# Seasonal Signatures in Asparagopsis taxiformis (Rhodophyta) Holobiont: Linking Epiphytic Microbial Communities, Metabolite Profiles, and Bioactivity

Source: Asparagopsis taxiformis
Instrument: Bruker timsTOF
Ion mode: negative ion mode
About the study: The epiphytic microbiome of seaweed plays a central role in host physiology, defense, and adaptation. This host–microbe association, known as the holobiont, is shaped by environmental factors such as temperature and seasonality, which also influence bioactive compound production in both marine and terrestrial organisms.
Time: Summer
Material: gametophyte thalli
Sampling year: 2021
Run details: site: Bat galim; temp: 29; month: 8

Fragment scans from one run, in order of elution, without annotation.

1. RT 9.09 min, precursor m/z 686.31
> 40 %: [126.91]
10–40 %: [255.23	256.23]
≤ 10 %: [114.93	312.29	189.04	641.58]

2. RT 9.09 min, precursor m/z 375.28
> 40 %: [279.23]

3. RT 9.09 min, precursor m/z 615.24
> 40 %: [126.90	138.94	140.94	255.23	531.36]

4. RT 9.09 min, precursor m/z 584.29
> 40 %: [255.23]
≤ 10 %: [256.24]

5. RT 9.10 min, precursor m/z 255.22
> 40 %: [255.23]
≤ 10 %: [237.22]

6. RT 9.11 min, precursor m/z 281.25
> 40 %: [281.25]
10–40 %: [112.98	280.90]

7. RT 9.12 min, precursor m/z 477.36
> 40 %: [417.34	477.35	415.36]
10–40 %: [418.35]

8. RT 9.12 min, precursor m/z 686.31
> 40 %: [126.91]
10–40 %: [255.23]
≤ 10 %: [116.93	641.56	130.94	642.57	312.29]

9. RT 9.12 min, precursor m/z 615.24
> 40 %: [363.19	126.90	140.94	124.93]
10–40 %: [138.94	426.57	255.23	601.45	126.92]

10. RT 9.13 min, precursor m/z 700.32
> 40 %: [312.29]
10–40 %: [126.91	641.58	313.29	641.56	255.23	249.15]

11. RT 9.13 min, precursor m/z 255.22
> 40 %: [255.23]
≤ 10 %: [253.22]

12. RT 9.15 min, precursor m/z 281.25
> 40 %: [281.25]
≤ 10 %: [263.24	281.16	281.28]

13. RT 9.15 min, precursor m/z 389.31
> 40 %: [329.29	389.30]

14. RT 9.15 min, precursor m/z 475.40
> 40 %: [473.38	268.93	417.34	450.65]

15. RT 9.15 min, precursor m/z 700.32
> 40 %: [312.29	126.91	312.28	641.58]
10–40 %: [642.58	496.29	313.29]

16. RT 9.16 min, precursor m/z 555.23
> 40 %: [126.90]

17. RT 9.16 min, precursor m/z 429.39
> 40 %: [111.91	429.39	427.38	392.33]

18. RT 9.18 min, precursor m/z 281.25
> 40 %: [281.25]

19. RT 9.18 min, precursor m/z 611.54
> 40 %: [281.25]
10–40 %: [282.25]

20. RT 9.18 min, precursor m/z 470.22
> 40 %: [408.27	409.27	391.26	390.26]
10–40 %: [410.26	397.41	389.26	408.23]

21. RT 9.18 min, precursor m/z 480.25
> 40 %: [126.92]

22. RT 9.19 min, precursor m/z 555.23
> 40 %: [126.90	116.93	281.25]

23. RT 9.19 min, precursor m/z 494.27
> 40 %: [363.19]
10–40 %: [184.06	433.25	255.24]

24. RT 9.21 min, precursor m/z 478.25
> 40 %: [124.92	126.92]

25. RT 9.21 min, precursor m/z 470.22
> 40 %: [408.27	409.27]
10–40 %: [391.26	253.25	141.13	395.38	395.39	454.27	390.26	408.32	171.14]

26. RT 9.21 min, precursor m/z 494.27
> 40 %: [363.19	184.06	433.26]
10–40 %: [124.92	126.90]

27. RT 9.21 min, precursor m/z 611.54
> 40 %: [281.25]
10–40 %: [282.25]

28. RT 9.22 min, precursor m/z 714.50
> 40 %: [281.25]
10–40 %: [282.25]

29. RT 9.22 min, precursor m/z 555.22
> 40 %: [126.91	116.93	555.37]

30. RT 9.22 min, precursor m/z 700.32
> 40 %: [312.29	641.57	126.91	476.28]
10–40 %: [313.29	516.29	642.58	293.21	496.29	255.23	541.28]

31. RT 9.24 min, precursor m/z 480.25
> 40 %: [124.93	126.92]

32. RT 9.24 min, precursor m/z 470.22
> 40 %: [409.27	390.26	408.27	391.25	391.26	395.39]

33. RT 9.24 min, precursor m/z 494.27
> 40 %: [363.19	433.26]
10–40 %: [434.26	277.81	417.29	166.05	389.26]

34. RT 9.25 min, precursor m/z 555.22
> 40 %: [126.90	126.92	255.23	555.36]

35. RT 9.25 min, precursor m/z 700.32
> 40 %: [312.29]
10–40 %: [456.27	641.57	313.29	641.59	312.26	642.58	517.30	496.28	516.29	436.26	227.19	305.00	560.27	476.28]

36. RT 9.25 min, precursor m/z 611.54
> 40 %: [281.25]
10–40 %: [282.25]

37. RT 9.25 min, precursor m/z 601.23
> 40 %: [124.92	126.92]
10–40 %: [126.91	269.25]

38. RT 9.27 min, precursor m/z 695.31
> 40 %: [695.31	126.90]
10–40 %: [216.83]

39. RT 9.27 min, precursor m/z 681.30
> 40 %: [126.91]
10–40 %: [681.30]
≤ 10 %: [282.25]

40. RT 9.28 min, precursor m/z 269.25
> 40 %: [269.25]
≤ 10 %: [223.12]

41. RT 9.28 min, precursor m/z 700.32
> 40 %: [312.29	641.58]
10–40 %: [126.90	642.58	496.28	313.30	476.28	366.17	190.99]

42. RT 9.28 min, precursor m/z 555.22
> 40 %: [126.90]
10–40 %: [207.93]

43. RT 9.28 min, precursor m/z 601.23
> 40 %: [126.92	269.25	124.92]
10–40 %: [126.90	270.25]

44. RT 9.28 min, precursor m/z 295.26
> 40 %: [295.26]
10–40 %: [222.16]

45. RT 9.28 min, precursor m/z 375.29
> 40 %: [281.25]

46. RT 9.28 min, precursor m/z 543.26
> 40 %: [126.90	140.94	193.10]

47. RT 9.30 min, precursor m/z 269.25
> 40 %: [269.25]
≤ 10 %: [251.24]

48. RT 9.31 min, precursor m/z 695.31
> 40 %: [695.31	126.90	255.23	269.25]

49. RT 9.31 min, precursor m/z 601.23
> 40 %: [124.92	269.25	126.92]
10–40 %: [270.25	126.90]
≤ 10 %: [535.36]

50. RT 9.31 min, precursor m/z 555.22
> 40 %: [126.91]

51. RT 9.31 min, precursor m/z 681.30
> 40 %: [126.91]
≤ 10 %: [255.24	681.30	312.29]

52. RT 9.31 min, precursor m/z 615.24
> 40 %: [282.25	140.94	281.25	138.94	283.26	531.37]
10–40 %: [255.23	601.45	135.97]

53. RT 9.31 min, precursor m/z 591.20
> 40 %: [533.35	155.07]

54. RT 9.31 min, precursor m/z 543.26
> 40 %: [126.91]

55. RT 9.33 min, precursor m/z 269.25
> 40 %: [269.25]
≤ 10 %: [170.96]

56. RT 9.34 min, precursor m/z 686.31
> 40 %: [126.90]
10–40 %: [312.29	255.23	686.41	641.55	641.57]

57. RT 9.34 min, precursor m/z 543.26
> 40 %: [126.90]
10–40 %: [415.14	415.12	168.07]

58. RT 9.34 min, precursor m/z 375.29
> 40 %: [281.25]

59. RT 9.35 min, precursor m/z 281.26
> 40 %: [281.25]
≤ 10 %: [263.24]

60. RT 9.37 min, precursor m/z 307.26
> 40 %: [307.26]
